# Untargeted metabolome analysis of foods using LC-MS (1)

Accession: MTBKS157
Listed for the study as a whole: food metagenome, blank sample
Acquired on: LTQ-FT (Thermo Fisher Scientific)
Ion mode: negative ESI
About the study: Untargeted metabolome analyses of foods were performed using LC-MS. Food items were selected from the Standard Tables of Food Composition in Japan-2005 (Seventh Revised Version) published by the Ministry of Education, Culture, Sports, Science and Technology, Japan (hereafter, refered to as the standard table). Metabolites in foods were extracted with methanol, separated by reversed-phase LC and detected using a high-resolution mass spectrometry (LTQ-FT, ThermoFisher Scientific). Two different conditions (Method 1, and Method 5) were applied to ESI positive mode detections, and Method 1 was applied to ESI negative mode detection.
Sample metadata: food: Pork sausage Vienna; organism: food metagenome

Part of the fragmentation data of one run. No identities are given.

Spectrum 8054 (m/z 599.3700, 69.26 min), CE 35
strong (>30%): 241.0295 283.2614 315.1669 419.3436
weak (<5%): 223.0045 332.9814 437.4332

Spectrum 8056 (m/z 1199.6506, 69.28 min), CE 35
strong (>30%): 599.5353 794.4656 813.9465 817.5335 1125.9756
medium (5-30%): 787.4144 1165.1101

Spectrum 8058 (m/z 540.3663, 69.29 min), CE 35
strong (>30%): 480.4180
weak (<5%): 494.0898 504.1797

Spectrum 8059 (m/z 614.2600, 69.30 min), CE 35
strong (>30%): 472.3170 473.3488 595.3502
medium (5-30%): 446.2651 596.3965
weak (<5%): 311.2745 447.3798 458.2789 459.2712 551.0728 552.0038 568.2599 569.4319 570.3002

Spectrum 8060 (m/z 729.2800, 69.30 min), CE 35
strong (>30%): 683.3181
medium (5-30%): 711.4824
weak (<5%): 369.3436 398.8920 416.9615 438.4131 447.5283 455.3041 463.0261 531.8229 573.7208 600.5380 602.4597 619.3062 626.4678 631.2664 641.5311 653.6043 667.6152 684.1310 691.2233 693.4670 697.3780

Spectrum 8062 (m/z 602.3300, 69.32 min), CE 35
strong (>30%): 241.0269 283.2917 284.3232 315.1805 317.0920 419.2895 420.2780 421.3308
medium (5-30%): 223.0099 242.0040 243.0563 316.0919 318.0874 422.4059
weak (<5%): 224.0308 224.9495 333.0627 528.0938 556.2872 557.1907 566.2491 567.2926 570.6401

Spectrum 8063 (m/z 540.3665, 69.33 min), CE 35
strong (>30%): 480.4227
weak (<5%): 501.9337 504.0777

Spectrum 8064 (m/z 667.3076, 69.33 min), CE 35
strong (>30%): 599.4898
weak (<5%): 521.9618 577.5540 621.3072 635.1693 649.4022

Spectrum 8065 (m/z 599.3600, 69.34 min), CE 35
strong (>30%): 283.2993 315.1501 419.3614
medium (5-30%): 241.0730
weak (<5%): 223.1089 333.0677 437.2642

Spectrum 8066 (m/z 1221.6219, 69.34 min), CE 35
strong (>30%): 599.4016
medium (5-30%): 1152.2371
weak (<5%): 437.3885 600.0636 808.0190 863.6503 994.7344 1041.5867 1211.6216

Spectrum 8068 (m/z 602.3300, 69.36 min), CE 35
strong (>30%): 241.0014 283.3415 284.2947 315.1280 316.0800 317.1461 421.3190
medium (5-30%): 242.0154 243.0252 419.3582 420.3054 422.4442
weak (<5%): 222.9449 225.1225 318.2045 333.1187 334.1210 439.3733 584.3608

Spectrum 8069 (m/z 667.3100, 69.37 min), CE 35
strong (>30%): 599.3562
weak (<5%): 355.0184 565.4916 621.3921

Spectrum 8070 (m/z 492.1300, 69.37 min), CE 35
strong (>30%): 454.1995 456.2250
medium (5-30%): 448.2301 455.4157
weak (<5%): 202.8681 403.2451 404.2611 445.3370 457.2143 473.5295 476.3953 477.0946

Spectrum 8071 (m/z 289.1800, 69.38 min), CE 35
strong (>30%): 271.2246
weak (<5%): 273.1418

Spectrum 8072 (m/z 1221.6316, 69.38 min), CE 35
strong (>30%): 599.4774
weak (<5%): 851.4921 1041.6910 1204.5632

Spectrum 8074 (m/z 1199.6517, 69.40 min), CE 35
strong (>30%): 1070.6079 1102.6375 1154.4733 1181.6398

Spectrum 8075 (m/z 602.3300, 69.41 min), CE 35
strong (>30%): 241.0105 283.3182 284.3023 285.2698 315.1149 316.0873 317.0914 420.4035 421.2841
medium (5-30%): 242.0510 243.0833 318.2759 419.3279 422.4283
weak (<5%): 223.0663 224.0178 244.1383 437.9761 439.4683 470.2670 570.3321 588.1404

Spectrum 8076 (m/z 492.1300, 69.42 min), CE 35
strong (>30%): 454.2385 456.2473
medium (5-30%): 448.2998 455.4033
weak (<5%): 295.3321 430.1114 445.3112 446.3401 447.4614 457.2400 476.1990 477.3332

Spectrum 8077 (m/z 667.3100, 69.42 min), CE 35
strong (>30%): 599.4121
weak (<5%): 621.4412 649.4333

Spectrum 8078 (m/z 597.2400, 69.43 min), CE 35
strong (>30%): 267.1976 311.1724 535.3041 536.4927 553.2756
medium (5-30%): 251.1891 285.3141 312.1197 420.3766 491.3893 518.5107 524.4471 537.3562 569.3303 579.4567 582.2855
weak (<5%): 239.2891 268.1761 286.0745 287.0240 301.3240 434.2028 457.7260 481.3818 509.3595 511.2739 521.9563 561.5513

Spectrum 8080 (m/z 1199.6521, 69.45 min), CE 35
strong (>30%): 895.9879 900.5941

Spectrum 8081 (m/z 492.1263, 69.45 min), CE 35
strong (>30%): 454.2267 456.3358
medium (5-30%): 448.3086 455.5020
weak (<5%): 403.4557 431.3127 445.3285 457.4072 474.4619 477.4133

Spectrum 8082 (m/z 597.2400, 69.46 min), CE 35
strong (>30%): 267.1540 311.1152 491.3726 535.3890 553.1497
medium (5-30%): 285.2296 312.2125 420.3526 447.2966 509.4576 536.5159 551.0287 579.2653
weak (<5%): 237.1396 251.0522 252.1964 268.3291 301.2555 307.2232 437.1973 457.3480 479.1815 492.5258 501.4013 507.9271 518.5178 537.3705 561.0998

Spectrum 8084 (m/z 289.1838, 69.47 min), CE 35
strong (>30%): 271.2144
weak (<5%): 273.1950

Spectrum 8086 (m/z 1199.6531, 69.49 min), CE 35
strong (>30%): 1163.3398

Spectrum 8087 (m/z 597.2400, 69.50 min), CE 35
strong (>30%): 267.1207 311.1997 535.3115
medium (5-30%): 285.2592 312.1854 491.3439 509.1043 524.3792 536.4289 553.2701 579.1849
weak (<5%): 238.0339 239.2060 240.1721 241.2140 268.1877 335.1884 420.1998 432.1818 437.4745 480.3917 481.3642 501.6812 510.6638 517.6113 537.5485 565.3303 582.1245

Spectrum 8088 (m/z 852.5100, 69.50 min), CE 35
strong (>30%): 793.6302
medium (5-30%): 701.4833 781.5076 792.9232
weak (<5%): 455.4671 599.4009 669.7195 683.3871 713.5329 780.0944 806.1119 807.0030 816.3588 834.0596

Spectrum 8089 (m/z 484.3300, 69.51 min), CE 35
strong (>30%): 295.2634 448.2596
medium (5-30%): 438.0576 441.5029 446.3966 449.3262
weak (<5%): 182.8386 209.9625 217.7706 253.0695 256.1785 263.9958 273.9135 303.1655 306.1470 317.3312 326.1371 380.0657 384.1423 389.2426 397.3819 420.3112 423.1672 424.3299 457.2506 466.3153 467.1557 469.1460

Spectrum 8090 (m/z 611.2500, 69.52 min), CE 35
strong (>30%): 567.3351
medium (5-30%): 313.2704 357.1487 374.1294 505.5098 549.2900 596.2934
weak (<5%): 241.2843 269.2357 285.3180 287.3524 331.3026 343.1188 401.4352 402.2516 418.3929 430.1862 443.2531 461.2350 484.4041 523.2921 564.8817 578.2606 579.5389 581.1996 593.0551 593.7936 595.4635

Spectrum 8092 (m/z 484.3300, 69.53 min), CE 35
strong (>30%): 295.3037 448.1643
medium (5-30%): 371.2228 437.8663 440.1166 446.1968 449.1683 466.1757 470.1743
weak (<5%): 209.7869 267.0106 310.1838 336.2899 348.0240 372.4522 384.9130 392.1540 403.3634 404.2270 410.1907 414.2906 421.7073 427.1625 428.3710 429.2218 441.0384 447.0964 449.8658

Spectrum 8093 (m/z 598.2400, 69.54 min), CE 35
strong (>30%): 241.0486 267.1921 311.1617
medium (5-30%): 240.0964 250.8282 268.1494 282.7170 312.1945 315.1010 419.3755 420.2032 491.4479 535.2606 536.4440 553.3820 554.4534
weak (<5%): 252.0801 285.2332 339.1903 467.4089 476.4656 492.3871 508.2339 509.5047 537.3969 567.6463 579.6223 580.3132

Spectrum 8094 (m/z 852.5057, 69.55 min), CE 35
strong (>30%): 793.4460
medium (5-30%): 701.5836
weak (<5%): 375.1285 669.5207 713.4210 781.4617 806.1939 834.3246

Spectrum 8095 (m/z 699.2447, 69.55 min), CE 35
strong (>30%): 653.3243
medium (5-30%): 387.0769 652.5837
weak (<5%): 384.2037 393.1898 433.0786 471.4032 501.7427 517.1526 520.7155 523.5922 547.1006 581.0134 583.2087 587.1205 598.2490 610.6468 618.2470 651.4555 654.0107 655.8871 656.6901 661.3885 662.2698 675.9393 680.8691 682.2886 689.6761

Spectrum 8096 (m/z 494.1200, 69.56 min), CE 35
strong (>30%): 456.2160 458.2905
medium (5-30%): 449.6577 455.2850 457.2938 476.3838
weak (<5%): 219.8648 271.1854 293.3521 296.6820 297.3275 405.4501 414.4805 436.1094 448.1115 450.5321 462.2597 475.1380 478.1880 479.2242 480.1422

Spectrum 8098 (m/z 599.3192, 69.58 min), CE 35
strong (>30%): 283.2803 419.2611
medium (5-30%): 241.0120 315.0489
weak (<5%): 222.9684 333.2350 437.3118

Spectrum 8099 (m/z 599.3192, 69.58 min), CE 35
strong (>30%): 241.0159 283.2893 284.2877 315.1235 420.3323
medium (5-30%): 242.0220 285.2539 316.1816 419.3349 421.3831
weak (<5%): 223.0388 243.1092 317.2115 438.3730

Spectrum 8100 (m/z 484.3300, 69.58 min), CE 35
strong (>30%): 295.3054 448.2866
medium (5-30%): 446.2473 449.2457
weak (<5%): 282.0535 292.1649 320.0529 362.9319 376.3023 377.2542 378.4407 399.0877 404.2244 411.7232 412.4791 438.2855 440.8855 452.0322 466.9063 469.3542

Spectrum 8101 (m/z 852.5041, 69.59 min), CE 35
strong (>30%): 793.4448
medium (5-30%): 701.4394 713.7026
weak (<5%): 577.2645 781.5856 784.7672 815.9026 816.7488

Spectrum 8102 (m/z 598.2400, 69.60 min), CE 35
strong (>30%): 267.1552 311.1313 553.2863
medium (5-30%): 239.2052 241.0726 268.1055 283.2636 285.3179 312.1884 315.1490 419.3347 491.3810 492.6525 535.3874 536.3610 554.2220 580.3116
weak (<5%): 252.0549 253.0548 331.0046 446.9009 481.1319 509.5821 510.2623 526.7487 560.3333 579.4198 581.1473

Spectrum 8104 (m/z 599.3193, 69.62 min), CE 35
strong (>30%): 241.0975 315.1503 419.3454
medium (5-30%): 223.1185 437.2556
weak (<5%): 259.0266 267.2259 332.9872 554.1849

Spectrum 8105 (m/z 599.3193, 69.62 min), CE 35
strong (>30%): 241.0895 283.3027 284.3351 315.1193 420.3416
medium (5-30%): 241.9664 316.1413 419.3217 421.3989
weak (<5%): 223.0358 224.0125 243.0567 317.1732 333.3687

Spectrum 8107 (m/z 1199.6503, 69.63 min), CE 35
strong (>30%): 713.6445 1016.9729
medium (5-30%): 916.1244

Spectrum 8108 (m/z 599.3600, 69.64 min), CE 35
strong (>30%): 283.2794 315.0857 419.3575
medium (5-30%): 241.0074
weak (<5%): 223.0276

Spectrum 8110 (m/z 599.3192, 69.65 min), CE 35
strong (>30%): 240.9826 283.2920 419.3326
medium (5-30%): 315.1274
weak (<5%): 223.0872 437.3342

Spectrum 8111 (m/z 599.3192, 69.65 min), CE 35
strong (>30%): 241.0346 283.3444 284.2733 315.0944 420.3393
medium (5-30%): 242.0020 285.3517 316.1273 419.3123 421.3235
weak (<5%): 223.0085 243.0086 317.0353 333.9773 438.4730

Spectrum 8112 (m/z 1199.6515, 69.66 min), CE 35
strong (>30%): 728.4263 868.5276 1066.7085 1144.5930
medium (5-30%): 867.3489

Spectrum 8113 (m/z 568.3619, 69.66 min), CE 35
strong (>30%): 508.3714
medium (5-30%): 532.0860
weak (<5%): 379.3041 472.3737 495.8757 511.3865 521.7414 530.0156 550.2762 554.3417

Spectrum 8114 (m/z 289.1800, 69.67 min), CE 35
strong (>30%): 271.1898
weak (<5%): 273.3272

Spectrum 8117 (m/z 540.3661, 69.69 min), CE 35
strong (>30%): 480.4009
weak (<5%): 502.0978 504.0867

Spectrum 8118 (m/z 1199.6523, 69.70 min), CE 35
strong (>30%): 564.2370 599.2609 1115.3904 1141.8799
medium (5-30%): 655.2505

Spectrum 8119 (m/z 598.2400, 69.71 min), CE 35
strong (>30%): 267.2118 283.2814 311.2301 315.2119 553.3212 554.3117
medium (5-30%): 241.1147 268.2395 357.2264 419.2998 491.5667 509.4241 535.3644 579.1426
weak (<5%): 223.1982 224.1447 270.0717 287.2134 312.2433 331.2170 333.1422 379.2498 437.2792 475.7805 492.4190 517.4341 554.9704 560.2938
